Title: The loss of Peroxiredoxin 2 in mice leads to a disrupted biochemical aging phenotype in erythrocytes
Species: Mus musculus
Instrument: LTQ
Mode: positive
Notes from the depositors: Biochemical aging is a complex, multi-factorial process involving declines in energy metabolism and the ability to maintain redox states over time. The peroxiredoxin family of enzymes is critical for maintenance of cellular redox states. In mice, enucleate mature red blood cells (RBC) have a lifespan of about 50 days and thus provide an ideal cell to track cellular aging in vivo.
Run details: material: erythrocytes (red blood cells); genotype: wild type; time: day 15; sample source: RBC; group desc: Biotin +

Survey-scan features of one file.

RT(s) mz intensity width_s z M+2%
305 254.1 1.1e5 2 - -
305 424.4 8.6e4 2 1 -
305 291.3 8.2e4 2 - -
305 217.1 7.8e4 6 - -
305 453.9 1.2e5 3 1 -
305 402.4 1.0e5 3 - -
306 431.9 3.6e6 2 1 5
306 437.2 6.7e5 2 1 8
306 474.0 2.4e5 2 1 13
306 850.9 1.4e5 2 - -
306 446.1 1.4e5 2 1 -
306 845.9 1.1e5 2 - -
306 431.4 2.6e5 3 - -
306 400.3 1.3e6 1 1 -
306 239.2 1.0e5 2 - -
307 422.2 1.1e5 2 - -
307 330.1 8.6e4 2 - -
307 426.3 4.6e5 1 1 -
307 417.2 3.8e5 2 - -
307 419.0 3.7e5 5 1 24
307 416.2 3.0e5 2 - -
307 415.3 9.4e4 2 - -
307 423.3 8.3e4 2 - -
308 430.2 1.3e5 2 - -
308 684.8 1.0e5 2 1 26
308 262.0 3.4e6 2 1 2
308 267.2 8.3e5 2 1 -
308 685.0 1.1e5 3 1 23
308 511.6 7.4e4 3 - -
309 362.1 1.4e5 3 - -
309 411.7 9.3e4 4 - -
309 367.3 9.1e4 2 - -
309 244.2 9.0e4 3 - -
309 216.1 8.6e4 2 - -
309 428.4 4.0e5 1 1 -
309 387.2 1.2e5 2 - -
309 404.0 1.2e5 2 - -
310 277.9 3.9e6 2 1 2
310 283.2 1.4e6 2 1 3
310 277.0 6.6e5 2 - -
310 228.4 4.7e5 2 - -
310 260.0 1.7e5 2 - -
310 246.0 5.1e6 2 1 2
310 229.2 1.4e6 2 1 -
310 251.2 4.2e5 2 1 -
310 762.2 1.2e5 2 - -
310 542.3 1.2e5 2 1 -
310 276.1 9.2e4 2 - -
310 700.6 8.7e4 2 - -
310 762.3 3.3e5 2 1 -
311 398.2 7.8e4 2 - -
311 354.2 1.4e7 2 1 3
311 359.3 4.6e6 2 1 3
311 336.9 5.8e5 2 1 -
311 384.2 2.5e5 2 1 -
311 389.3 1.8e5 3 - -
311 732.2 1.4e5 2 1 -
311 377.2 1.1e5 2 - -
312 324.3 2.9e7 2 1 3
312 323.5 2.9e6 2 - -
312 346.3 2.8e6 2 1 3
312 647.1 2.3e6 2 1 -
312 669.2 1.4e6 2 1 14
312 646.2 6.4e5 1 - -
312 377.6 3.6e5 2 1 -
312 322.5 3.2e5 2 - -
312 336.3 1.3e5 2 - -
312 837.3 1.1e5 2 - -
312 375.3 9.7e4 3 - -
312 836.4 8.6e4 5 1 -
312 776.3 8.5e4 1 1 -
312 668.3 5.6e5 2 - -
312 345.4 3.4e5 2 - -
312 645.5 2.0e5 3 - -
312 376.4 1.9e5 2 - -
312 383.0 1.4e5 2 - -
312 341.0 1.1e5 2 1 -
312 649.4 1.0e5 2 - -
312 763.9 8.2e4 2 1 -
313 746.3 9.3e5 2 1 15
313 778.0 1.9e5 2 - -
313 276.1 9.1e4 2 - -
313 394.5 1.3e5 6 - -
313 320.1 9.0e4 2 - -
314 426.2 2.9e5 2 1 -
314 760.3 9.9e4 2 1 -
314 792.3 8.8e4 11 1 -
314 366.4 8.1e4 4 - -
315 260.1 3.6e5 2 1 -
315 367.3 1.6e5 2 - -
315 297.3 1.5e5 2 1 -
315 291.9 1.4e5 2 - -
315 243.1 1.4e5 2 - -
315 362.1 1.1e5 3 - -
315 258.1 1.1e5 2 - -
315 660.3 8.3e4 2 1 -
316 445.4 1.8e5 6 1 -
316 774.4 1.5e5 2 1 -
316 835.0 1.1e5 2 - -
316 867.0 9.1e4 3 1 21
316 368.3 8.3e4 7 - -
316 423.1 5.3e5 4 1 -
316 858.3 1.6e5 4 - -
316 857.5 1.3e5 5 - -
316 272.1 1.1e5 2 - -
316 862.1 9.9e4 5 - -
317 863.0 3.1e5 4 1 17
317 322.4 2.8e5 2 - -
317 752.7 1.9e5 2 1 16
317 335.2 1.8e5 2 - -
317 372.0 1.8e5 2 1 -
317 440.0 1.3e5 6 - -
317 422.4 9.6e4 6 - -
317 329.9 7.7e5 2 1 6
317 435.5 4.4e5 4 1 -
317 313.0 2.0e5 2 1 -
317 434.2 1.1e5 5 - -
317 290.0 1.1e5 2 - -
317 856.5 8.2e4 4 - -
317 419.1 1.2e6 5 1 -
317 441.3 3.3e5 6 1 -
317 435.0 2.6e5 3 - -
317 856.9 1.6e5 2 - -
317 438.5 7.5e4 3 - -
318 279.0 8.2e5 1 1 -
318 859.0 5.6e5 3 1 18
318 853.5 2.3e5 4 - -
318 301.2 1.5e5 2 - -
318 718.9 1.2e5 2 - -
318 338.0 1.2e5 1 1 -
318 295.3 8.9e4 2 - -
318 832.2 8.7e4 14 - -
318 482.0 8.1e4 5 1 -
318 713.5 7.6e4 2 1 -
318 477.9 2.0e5 4 1 -
318 852.7 1.7e5 3 - -
318 386.1 1.3e5 2 - -
318 854.9 1.1e5 2 - -
318 836.0 8.3e4 8 - -
318 830.6 7.4e4 5 - -
318 274.1 5.5e5 2 1 -
318 257.2 2.4e5 2 1 -
318 399.2 2.0e5 2 - -
318 311.3 1.5e5 2 - -
318 728.7 1.3e5 3 1 -
318 306.0 1.3e5 2 - -
318 421.2 9.9e4 4 - -
319 273.3 1.2e5 4 - -
319 305.5 8.7e4 3 - -
319 829.5 7.9e4 6 - -
319 200.2 8.2e4 3 - -
321 292.1 1.1e5 2 - -
321 400.1 5.2e5 2 - -
321 405.3 1.9e5 2 1 -
321 376.1 1.5e5 2 - -
321 381.2 1.1e5 4 - -
321 401.3 2.9e5 4 1 21
321 290.1 1.7e5 2 1 -
321 768.3 1.3e5 9 - -
321 410.3 8.2e4 11 - -
322 396.1 1.1e6 3 1 8
322 300.2 8.3e4 7 - -
322 380.1 1.7e5 2 - -
322 385.3 1.2e5 2 - -
322 551.7 1.0e5 2 - -
322 344.1 9.5e4 3 - -
322 130.2 8.7e4 47 - -
323 304.0 3.0e5 2 1 -
323 525.3 2.9e5 2 - -
323 302.0 1.7e5 2 - -
323 288.1 1.3e5 2 - -
323 379.4 1.0e5 2 - -
323 520.1 5.2e5 2 1 -
323 303.4 1.0e5 2 - -
323 769.3 7.3e4 7 1 -
324 414.2 9.4e4 3 - -
324 214.3 2.6e5 2 1 9
324 348.1 1.0e5 3 - -
324 414.0 9.4e4 4 - -
325 352.2 9.6e4 2 - -
325 472.1 6.8e5 2 1 6
325 477.4 2.3e5 2 - -
325 380.2 2.7e5 2 - -
325 400.1 2.2e5 2 - -
325 411.3 1.4e5 11 - -
325 534.2 8.2e4 2 1 -
326 526.1 1.5e6 2 1 -
326 548.3 1.9e5 2 1 -
326 811.5 1.4e5 7 - -
326 444.1 1.2e5 3 - -
326 568.3 8.0e4 3 1 -
326 544.2 3.6e5 2 1 -
326 470.1 2.2e5 2 1 -
326 566.3 9.7e4 1 1 -
326 302.1 8.8e4 2 - -
326 502.1 2.2e6 2 1 6
326 524.3 3.4e5 2 - -
326 411.8 1.4e5 3 - -
326 438.3 9.6e4 2 - -
326 456.2 9.2e4 2 - -
326 460.2 8.8e4 2 - -
326 450.2 7.3e4 3 - -
327 520.3 8.0e5 2 1 8
327 542.3 2.4e5 2 - -
327 478.1 2.8e5 2 1 16
327 812.4 1.8e5 12 1 -
327 810.5 8.2e4 4 - -
327 379.2 8.0e4 2 - -
327 766.4 7.9e4 2 1 -
328 678.3 1.3e5 3 1 -
328 722.5 1.3e5 4 1 16
328 431.4 9.6e4 3 - -
328 414.1 1.0e6 2 1 4
328 458.2 6.4e5 2 1 -
328 528.1 4.2e5 1 1 20
328 426.0 3.9e5 3 1 -
328 590.3 2.2e5 2 1 8
328 463.4 2.1e5 2 1 -
328 546.3 1.9e5 2 1 -
328 634.4 1.8e5 2 - -
328 413.5 1.2e5 5 - -
328 550.3 7.5e4 4 - -
328 419.3 3.3e5 3 - -
328 382.2 2.1e5 2 1 -
328 318.1 1.1e5 4 - -
328 507.3 8.8e4 2 1 -
328 375.4 7.7e4 2 - -
329 307.0 1.7e6 2 1 5
329 323.6 4.7e5 1 - -
329 329.3 3.9e5 2 1 -
329 365.9 3.0e5 2 - -
329 370.2 1.6e5 2 1 -
329 391.1 1.3e5 18 - -
329 322.4 9.5e4 2 - -
329 338.1 8.3e4 2 - -
329 365.3 7.5e4 2 - -
329 470.2 6.4e5 2 1 -
329 323.2 1.4e5 2 - -
329 475.4 1.4e5 2 - -
329 469.5 7.9e4 2 - -
330 828.6 1.7e5 2 1 -
330 410.9 1.1e5 2 - -
330 830.5 1.0e5 2 - -
330 303.2 8.7e4 2 - -
330 302.1 8.4e4 2 - -
330 811.0 8.0e4 2 - -
330 320.1 7.7e4 4 - -
331 428.2 9.3e5 2 1 4
331 496.3 6.5e5 2 1 9
331 518.3 2.3e5 2 - -
331 454.1 3.4e5 2 1 -
331 420.2 2.2e5 2 1 -
331 425.4 2.0e5 2 - -
331 427.5 2.0e5 2 - -
331 472.2 7.6e4 4 - -
331 433.4 1.7e5 3 - -
332 362.0 4.1e5 3 1 -
332 361.4 1.5e5 2 - -
332 345.1 1.2e5 3 - -
332 367.3 1.0e5 3 - -
332 522.3 2.9e5 2 1 15
332 332.1 1.5e5 2 1 -
333 530.2 1.2e6 2 1 5
333 480.1 9.0e5 2 1 6
333 837.6 5.1e5 2 1 16
333 544.3 4.4e5 2 1 15
333 815.5 2.7e5 5 - -
333 816.5 2.4e5 3 1 17
333 768.5 2.2e5 2 1 14
333 834.5 2.0e5 6 1 -
333 552.3 1.9e5 2 1 -
333 856.5 1.7e5 3 1 -
333 502.2 1.5e5 2 - -
333 836.5 1.1e5 2 - -
333 648.3 1.0e5 2 - -
333 824.5 9.8e4 3 1 -
333 756.5 2.1e6 2 1 11
333 518.3 8.6e5 2 1 -
333 464.1 3.8e5 2 1 16
333 469.4 1.6e5 2 - -
333 832.4 1.2e5 3 1 -
333 412.0 1.0e5 8 - -
333 243.2 7.4e4 2 - -
333 496.3 7.0e5 2 1 -
333 340.2 1.3e5 2 - -
333 356.2 1.2e5 3 1 -
334 336.2 9.8e4 2 - -
334 292.1 9.5e4 2 1 -
334 447.3 2.5e5 2 1 -
335 442.1 2.3e6 2 1 6
335 484.1 8.3e4 2 - -
335 522.4 9.9e4 2 - -
336 734.4 2.1e6 6 1 10
338 456.2 1.3e7 2 1 5
338 461.4 1.3e6 2 1 5
338 439.2 4.3e5 1 1 -
338 898.4 2.0e5 1 1 -
338 498.0 2.7e5 2 1 12
338 411.6 7.7e4 6 - -
339 394.5 1.5e5 4 - -
339 731.5 9.9e4 6 - -
340 752.3 1.3e5 4 1 -
340 752.7 1.5e5 3 1 -
340 330.1 1.2e5 2 1 -
342 781.5 1.7e5 2 - -
342 782.5 4.2e5 7 1 19
343 470.2 1.9e6 2 1 7
343 475.4 2.3e5 2 1 18
344 794.3 1.3e5 6 1 -
344 524.4 5.1e5 2 1 8
344 548.1 2.3e5 2 1 8
344 546.3 1.1e5 2 - -
344 547.5 8.1e4 3 - -
345 760.5 1.6e6 7 1 14
345 839.6 1.2e5 4 - -
346 411.8 9.8e4 6 - -
346 718.3 2.4e5 6 1 18
347 440.1 3.0e5 2 1 8
347 370.1 2.5e5 2 1 -
347 411.2 8.5e4 10 - -
348 484.1 2.5e6 2 1 5
348 489.4 3.0e5 2 1 10
348 526.0 8.8e4 2 1 -
348 869.0 7.4e4 5 - -
350 868.6 8.8e4 4 1 -
350 810.5 1.7e6 5 1 15
350 370.1 3.5e5 2 1 8
350 353.3 7.6e4 4 - -
351 374.1 8.3e4 2 - -
352 832.5 9.3e5 2 1 15
352 768.3 3.1e5 5 1 14
352 809.9 2.1e5 3 - -
352 813.4 7.9e4 8 - -
353 787.5 8.5e4 5 - -
354 407.5 4.7e5 3 - -
354 498.2 3.6e5 3 1 -
354 799.4 3.1e5 3 1 -
354 406.3 1.5e5 3 - -
354 800.8 1.4e5 3 - -
354 794.8 1.1e5 3 - -
354 745.4 8.9e4 6 - -
354 408.8 8.5e4 3 - -
354 503.5 8.0e4 3 1 -
354 391.1 4.0e6 3 1 5
354 797.5 4.0e6 2 - -
354 802.9 1.1e6 2 1 16
354 449.9 9.4e5 3 1 7
354 413.3 4.9e5 3 1 7
354 795.6 1.4e5 3 - -
354 491.5 9.8e4 2 - -
354 422.1 8.4e4 3 1 -
354 825.6 8.2e4 4 1 -
354 824.8 7.9e4 3 - -
355 449.3 1.8e5 3 - -
355 801.5 1.6e5 3 - -
355 825.2 1.0e5 5 1 -
355 388.0 2.4e5 2 1 -
355 744.3 2.1e5 5 - -
355 419.1 1.3e5 15 1 -
356 758.5 1.2e5 3 - -
356 101.2 8.6e4 44 - -
357 784.5 2.1e5 3 - -
358 384.1 1.1e5 3 1 -
359 338.4 1.4e5 2 1 10
359 801.0 1.4e5 6 - -
359 731.6 1.3e5 2 - -
359 426.1 1.0e5 6 - -
359 417.3 9.5e5 4 1 -
359 407.7 1.8e5 4 - -
360 411.6 4.7e6 3 - -
360 762.5 1.3e6 5 1 13
360 410.0 7.8e5 4 - -
360 408.9 3.3e5 2 - -
360 759.6 1.5e5 3 1 -
360 495.7 1.2e5 2 - -
360 794.3 9.6e4 4 - -
360 701.5 9.3e4 3 1 21
360 811.0 9.7e6 3 1 13
360 453.9 1.0e6 4 1 6
360 808.7 6.9e5 3 - -
360 805.2 4.6e7 2 - -
360 395.1 3.0e7 3 1 4
360 806.9 1.6e7 3 - -
360 802.6 4.7e5 4 - -
360 826.5 2.3e5 5 1 -
360 815.5 1.0e5 4 1 -
361 786.5 2.8e6 3 1 -
361 810.2 1.7e6 2 - -
361 412.9 4.5e5 3 1 -
361 801.7 3.8e5 3 - -
361 453.2 1.6e5 5 - -
362 408.6 2.1e5 2 - -
362 512.2 1.1e5 2 - -
364 161.0 1.2e5 13 - -
366 359.3 1.4e5 15 - -
366 409.1 5.9e5 2 - -
366 394.5 2.1e5 3 - -
366 819.6 1.2e5 3 1 -
366 425.5 7.7e4 2 - -
367 738.3 7.9e4 3 1 17
